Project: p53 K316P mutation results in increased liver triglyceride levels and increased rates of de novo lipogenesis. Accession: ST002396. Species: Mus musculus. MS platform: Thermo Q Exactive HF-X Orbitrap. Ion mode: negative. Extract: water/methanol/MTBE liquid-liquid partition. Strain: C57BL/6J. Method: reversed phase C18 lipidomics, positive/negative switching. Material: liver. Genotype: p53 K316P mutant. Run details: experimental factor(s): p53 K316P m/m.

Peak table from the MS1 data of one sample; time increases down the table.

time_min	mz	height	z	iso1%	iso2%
16.68	423.0077	1.4e5	-	-	-
16.68	356.9980	1.3e5	-	-	-
16.68	537.0174	1.2e5	-	-	-
16.68	420.9916	1.1e5	-	-	-
16.68	444.9919	1.1e5	-	-	-
16.68	365.0039	1.1e5	-	-	-
16.68	417.0166	1.0e5	-	-	-
16.70	485.2796	2.2e5	-	-	-
16.70	770.5713	1.6e5	-	-	-
16.70	216.9891	1.6e5	-	-	-
16.70	861.6042	1.5e5	-	-	-
16.70	411.0065	1.4e5	-	-	-
16.70	683.0433	1.4e5	-	-	-
16.70	927.9883	1.2e5	-	-	-
16.70	463.0002	1.2e5	-	-	-
16.70	425.0036	1.1e5	-	-	-
16.70	403.0007	8.9e4	-	-	-
16.70	449.0039	8.6e4	-	-	-
16.73	671.4668	2.8e5	-	-	-
16.73	267.1441	1.9e5	-	-	-
16.73	254.9865	1.7e5	-	-	-
16.73	1324.1096	1.4e5	-	-	-
16.75	863.5174	4.7e5	-	-	-
16.75	218.7369	3.0e5	-	-	-
16.75	773.8139	2.9e5	1	65	-
16.75	964.6366	1.6e5	-	-	-
16.75	306.9997	1.2e5	-	-	-
16.75	250.9946	1.1e5	-	-	-
16.75	697.4842	1.1e5	-	-	-
16.75	428.9971	9.6e4	-	-	-
16.75	415.0189	8.0e4	-	-	-
16.77	897.6041	4.6e5	-	-	-
16.77	333.1358	1.7e5	-	-	-
16.77	392.9967	1.5e5	-	-	-
16.77	505.0110	1.3e5	-	-	-
16.77	398.2305	1.2e5	-	-	-
16.77	204.9891	1.1e5	-	-	-
16.77	473.0043	1.1e5	-	-	-
16.77	885.9397	1.0e5	-	-	-
16.80	442.9941	1.2e5	-	-	-
